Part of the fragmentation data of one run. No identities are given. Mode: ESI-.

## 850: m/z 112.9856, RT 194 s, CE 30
94.694 1000 / 72.057 985 / 62.275 938 / 67.115 827

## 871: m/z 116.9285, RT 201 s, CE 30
69.498 1000 / 97.440 545 / 109.945 403 / 68.967 374

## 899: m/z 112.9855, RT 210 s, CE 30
65.993 1000 / 59.018 952 / 83.516 951

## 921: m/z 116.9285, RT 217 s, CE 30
69.500 1000 / 97.436 738 / 103.589 738 / 52.157 719 / 77.610 716 / 92.252 624 / 59.718 600 / 94.871 595

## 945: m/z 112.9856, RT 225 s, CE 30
51.963 1000 / 104.629 886

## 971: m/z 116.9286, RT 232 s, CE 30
71.745 1000

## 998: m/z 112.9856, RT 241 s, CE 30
100.089 1000 / 89.661 882 / 64.389 853 / 51.839 799 / 61.117 789 / 57.562 742 / 70.680 729 / 87.904 726 / 68.545 684

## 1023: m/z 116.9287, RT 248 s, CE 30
69.035 1000 / 97.438 483 / 82.471 367 / 66.960 345 / 96.697 315 / 105.817 300

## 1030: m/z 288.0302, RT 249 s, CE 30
244.040 1000 / 288.029 602 / 229.016 452 / 87.925 412 / 123.946 306 / 172.990 208 / 103.920 191 / 203.973 123 / 149.028 112 / 105.936 52 / 104.928 43 / 268.130 41 / 118.114 35 / 197.922 34

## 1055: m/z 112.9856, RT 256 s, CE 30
50.283 1000 / 76.034 998 / 104.656 993 / 85.195 808 / 63.875 804 / 104.183 804 / 63.217 791

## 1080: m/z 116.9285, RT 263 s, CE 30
72.397 1000 / 61.390 955 / 110.241 884 / 70.791 812

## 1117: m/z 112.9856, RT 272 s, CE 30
73.082 1000 / 100.056 992 / 96.067 982 / 57.997 910 / 71.907 897 / 98.852 860 / 84.938 850 / 52.900 838 / 55.992 833 / 83.919 821 / 81.072 804 / 87.934 799

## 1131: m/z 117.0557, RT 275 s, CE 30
51.385 1000 / 77.077 969 / 60.390 923 / 92.067 889

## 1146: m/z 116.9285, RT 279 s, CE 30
53.189 1000 / 71.744 884 / 55.373 832 / 104.444 774 / 102.474 772 / 73.302 711 / 99.913 704 / 66.438 597

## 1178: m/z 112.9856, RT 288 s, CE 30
69.386 1000 / 69.389 721 / 85.815 710 / 59.610 700 / 83.930 676 / 61.598 658 / 65.782 624

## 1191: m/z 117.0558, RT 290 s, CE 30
79.050 1000 / 52.338 978 / 76.407 940 / 52.398 903 / 96.468 901 / 55.123 900 / 55.317 859

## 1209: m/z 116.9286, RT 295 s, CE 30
83.740 1000 / 79.416 949 / 111.249 943 / 71.347 890

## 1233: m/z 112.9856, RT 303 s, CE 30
69.648 1000 / 110.258 528 / 63.952 515

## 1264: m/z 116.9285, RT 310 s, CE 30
71.742 1000 / 92.737 993 / 85.531 900 / 61.594 826 / 66.690 813 / 64.133 769 / 97.889 722

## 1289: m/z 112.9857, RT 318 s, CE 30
97.437 1000 / 52.509 988 / 59.176 823

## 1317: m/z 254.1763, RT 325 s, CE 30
254.176 1000 / 236.165 70 / 96.960 24

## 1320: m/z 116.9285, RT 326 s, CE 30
68.421 1000 / 97.440 800 / 68.425 780 / 81.591 401 / 75.504 374 / 98.031 365 / 71.895 352

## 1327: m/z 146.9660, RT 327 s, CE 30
61.988 1000 / 102.949 239 / 87.925 75 / 66.083 50

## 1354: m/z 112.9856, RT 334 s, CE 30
63.652 1000 / 62.865 936 / 75.279 921 / 78.749 919 / 51.770 905 / 57.138 882

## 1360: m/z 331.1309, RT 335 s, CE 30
61.988 1000 / 145.062 469 / 268.135 423 / 203.083 49 / 127.051 42 / 204.225 30

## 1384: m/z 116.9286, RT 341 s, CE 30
97.440 1000 / 89.088 838 / 55.858 749

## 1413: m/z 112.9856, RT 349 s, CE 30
82.985 1000 / 109.013 950 / 98.078 932 / 104.141 930 / 75.057 888 / 53.036 874 / 54.024 868 / 52.925 863 / 67.067 860 / 67.063 831 / 50.974 812 / 67.899 795 / 92.876 794 / 106.880 777

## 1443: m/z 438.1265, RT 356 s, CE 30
61.988 1000

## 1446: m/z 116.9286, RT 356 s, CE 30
107.006 1000 / 54.972 953 / 56.029 890 / 52.949 876 / 72.965 833

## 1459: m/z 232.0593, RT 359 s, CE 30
232.059 1000 / 96.960 401 / 79.957 71 / 175.941 55 / 99.926 50 / 187.941 50 / 115.920 41 / 116.929 36 / 188.008 26 / 131.893 20 / 143.148 19

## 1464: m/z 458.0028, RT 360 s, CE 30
61.988 1000

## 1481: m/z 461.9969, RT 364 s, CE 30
61.988 1000

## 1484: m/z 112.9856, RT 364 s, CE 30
97.440 1000 / 63.392 756 / 96.235 734 / 86.442 696

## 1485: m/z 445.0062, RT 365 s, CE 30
399.001 1000 / 361.028 158 / 331.662 92 / 113.981 91 / 426.398 84

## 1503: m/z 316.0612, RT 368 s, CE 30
316.061 1000 / 272.072 885 / 243.032 649 / 87.925 345 / 229.017 342 / 187.006 338 / 103.920 268 / 123.946 243 / 257.049 227 / 217.988 151 / 105.935 95 / 203.001 72 / 273.074 67 / 244.035 48

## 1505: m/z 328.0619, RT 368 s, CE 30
99.926 1000 / 216.010 731 / 328.062 190 / 115.920 118 / 215.989 49 / 197.999 39 / 217.011 36

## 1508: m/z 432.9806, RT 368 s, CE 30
432.981 1000 / 397.005 722 / 68.044 443 / 395.008 277 / 300.135 273 / 131.071 243 / 301.138 153 / 248.025 94

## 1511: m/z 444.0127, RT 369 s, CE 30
399.001 1000 / 398.007 976 / 397.005 143 / 194.788 103 / 94.030 101

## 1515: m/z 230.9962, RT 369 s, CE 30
187.006 1000 / 68.053 129 / 102.949 110 / 68.049 74 / 103.920 68 / 115.920 65 / 104.928 53 / 99.926 41 / 175.942 36 / 187.942 34 / 96.960 34

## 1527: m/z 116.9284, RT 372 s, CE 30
57.937 1000 / 83.822 925 / 55.406 822 / 68.304 750

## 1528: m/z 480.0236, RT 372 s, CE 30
84.009 1000 / 395.006 213 / 164.830 49 / 404.725 48 / 300.328 41

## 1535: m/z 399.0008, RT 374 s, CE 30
399.001 1000 / 361.028 196 / 363.022 71 / 366.287 42 / 111.896 41 / 174.056 35 / 336.108 34 / 214.887 33 / 133.125 32

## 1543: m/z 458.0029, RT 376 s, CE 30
61.988 1000

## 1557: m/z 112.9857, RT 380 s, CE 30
53.256 1000 / 55.635 802 / 74.666 795 / 51.901 776 / 54.631 758

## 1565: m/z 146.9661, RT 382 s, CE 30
61.988 1000 / 102.949 197 / 87.925 73 / 90.933 44 / 58.959 35 / 78.976 34

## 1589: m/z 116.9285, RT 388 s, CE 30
84.631 1000

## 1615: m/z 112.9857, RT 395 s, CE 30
97.439 1000 / 103.452 818 / 87.304 769 / 110.840 711

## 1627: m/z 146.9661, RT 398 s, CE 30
61.988 1000 / 102.949 241 / 87.925 104 / 123.947 80 / 122.010 41 / 71.002 38 / 96.021 37 / 145.163 36

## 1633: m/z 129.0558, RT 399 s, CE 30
67.218 1000

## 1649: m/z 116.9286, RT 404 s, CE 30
68.436 1000 / 50.839 976

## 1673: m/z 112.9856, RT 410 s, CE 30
97.439 1000 / 88.010 913 / 51.031 770 / 96.925 757 / 62.877 756 / 87.434 738

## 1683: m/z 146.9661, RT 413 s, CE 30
61.988 1000 / 102.948 173 / 87.925 70 / 90.933 55 / 119.050 53 / 123.946 50 / 88.896 31 / 78.905 30

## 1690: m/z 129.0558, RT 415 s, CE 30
97.439 1000 / 100.701 939 / 65.461 845

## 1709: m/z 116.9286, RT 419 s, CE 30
85.169 1000 / 62.480 953 / 70.457 924

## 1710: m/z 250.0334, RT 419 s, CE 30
61.988 1000 / 165.056 358 / 250.033 114 / 147.045 104

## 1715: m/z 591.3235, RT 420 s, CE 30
272.869 1000 / 318.079 867 / 116.014 865 / 179.042 848

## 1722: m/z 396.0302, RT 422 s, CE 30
99.926 1000 / 249.994 605 / 115.920 185 / 396.032 126 / 231.984 43 / 61.988 40 / 203.989 39

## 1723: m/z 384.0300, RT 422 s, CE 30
384.030 1000 / 340.039 760 / 103.920 562 / 220.991 317 / 104.928 290 / 87.925 238 / 123.946 201 / 61.988 128 / 251.972 115 / 339.033 101 / 253.987 85 / 341.320 75 / 105.936 72 / 106.944 69

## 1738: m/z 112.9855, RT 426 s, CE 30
68.834 1000 / 97.438 700 / 60.714 393 / 53.315 356 / 78.648 346 / 97.443 339 / 90.789 336 / 63.140 327

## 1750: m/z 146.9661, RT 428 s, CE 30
61.988 1000 / 102.949 166 / 87.925 57

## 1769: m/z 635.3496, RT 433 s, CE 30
333.123 1000 / 61.988 614 / 374.206 610 / 249.130 557 / 302.064 526

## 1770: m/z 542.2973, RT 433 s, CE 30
61.988 1000

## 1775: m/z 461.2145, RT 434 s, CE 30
398.218 1000 / 61.988 594 / 338.199 150 / 312.219 88 / 399.218 72 / 356.206 70 / 371.008 50 / 449.343 49 / 55.023 42 / 290.857 41 / 53.032 40 / 93.986 38

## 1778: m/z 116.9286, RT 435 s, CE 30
71.448 1000 / 90.058 925 / 78.101 900 / 60.206 842

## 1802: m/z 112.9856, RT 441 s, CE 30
54.591 1000 / 54.312 887 / 53.171 830 / 86.460 771 / 52.216 646

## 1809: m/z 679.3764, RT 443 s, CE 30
97.442 1000 / 61.988 527 / 97.433 394 / 263.147 307 / 197.206 301 / 77.844 283 / 135.382 270 / 123.568 253

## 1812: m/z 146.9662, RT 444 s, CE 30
61.988 1000 / 102.948 166 / 87.925 83

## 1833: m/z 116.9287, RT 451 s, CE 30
66.907 1000 / 97.439 976 / 104.800 967 / 100.985 948

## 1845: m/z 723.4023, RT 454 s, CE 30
61.988 1000 / 488.870 241 / 299.935 227 / 78.878 224 / 233.993 223 / 184.122 218 / 464.410 214 / 133.837 212

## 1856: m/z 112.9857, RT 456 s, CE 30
98.330 1000 / 90.469 994 / 92.230 984 / 74.326 972 / 60.893 963 / 55.992 928

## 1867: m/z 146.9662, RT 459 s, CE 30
61.988 1000 / 102.949 114 / 87.925 52

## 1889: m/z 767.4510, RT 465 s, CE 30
61.988 1000 / 563.742 417 / 121.940 384 / 309.990 373 / 362.908 368 / 203.835 334 / 140.869 323 / 79.995 311 / 71.001 310

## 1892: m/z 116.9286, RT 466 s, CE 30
95.136 1000 / 95.893 703 / 56.399 689

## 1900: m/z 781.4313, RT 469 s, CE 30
97.441 1000 / 772.459 208 / 107.632 176 / 83.295 163 / 71.234 160 / 226.473 158 / 60.709 154 / 63.422 134

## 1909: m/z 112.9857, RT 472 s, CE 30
97.441 1000 / 89.208 846 / 52.185 815 / 101.483 808 / 69.805 772 / 59.441 639

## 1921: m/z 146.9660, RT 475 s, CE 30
61.988 1000 / 102.949 144 / 87.925 71

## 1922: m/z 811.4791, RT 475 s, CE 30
61.988 1000 / 772.812 879 / 77.923 859 / 772.931 845 / 333.391 842 / 199.858 757 / 537.807 745 / 247.175 735 / 59.014 650 / 72.092 634

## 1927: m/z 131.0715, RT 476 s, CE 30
108.550 1000 / 75.910 723 / 67.486 696

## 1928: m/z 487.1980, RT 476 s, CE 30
347.187 1000 / 227.144 532 / 245.154 466 / 109.066 355 / 189.129 229 / 135.082 202 / 199.113 193 / 69.037 149 / 95.050 134 / 57.034 120 / 209.134 118 / 348.191 99 / 107.050 90 / 83.050 80

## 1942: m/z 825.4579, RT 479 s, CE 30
772.786 1000 / 484.458 763 / 417.196 734 / 59.007 727 / 62.944 686 / 252.076 670 / 81.929 655 / 151.100 650 / 68.979 642 / 142.000 619

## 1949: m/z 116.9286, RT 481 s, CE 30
77.123 1000 / 88.305 774

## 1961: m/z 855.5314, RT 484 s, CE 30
380.294 1000 / 423.815 929 / 527.914 921 / 61.988 889

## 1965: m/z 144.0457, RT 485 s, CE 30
144.045 1000 / 97.441 59 / 70.479 56 / 115.921 55 / 125.324 49 / 104.257 47 / 77.353 46 / 130.680 46

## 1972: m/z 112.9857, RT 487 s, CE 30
85.534 1000 / 85.981 961

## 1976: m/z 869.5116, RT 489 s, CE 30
652.228 1000 / 680.117 976 / 611.640 882 / 444.290 838

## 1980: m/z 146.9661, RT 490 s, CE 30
61.988 1000 / 102.948 152 / 87.926 55

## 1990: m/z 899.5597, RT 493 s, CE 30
772.492 1000 / 622.149 822 / 593.667 814 / 546.618 789 / 400.041 781 / 337.363 758 / 187.230 750 / 175.106 738 / 78.071 728

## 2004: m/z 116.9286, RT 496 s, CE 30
59.446 1000 / 56.485 966 / 97.916 934 / 71.135 929 / 103.864 884

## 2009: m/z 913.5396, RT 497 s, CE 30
772.919 1000 / 384.735 709 / 772.204 674 / 184.796 669 / 172.958 646 / 677.756 629 / 260.897 629 / 155.089 601 / 93.010 571 / 74.902 507

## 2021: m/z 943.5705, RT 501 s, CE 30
772.854 1000 / 339.880 527 / 217.774 515 / 262.897 509 / 385.694 470 / 234.906 440

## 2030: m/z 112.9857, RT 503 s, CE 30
74.337 1000 / 72.560 975 / 58.939 955

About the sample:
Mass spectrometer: Thermo Scientific Q Exactive Plus
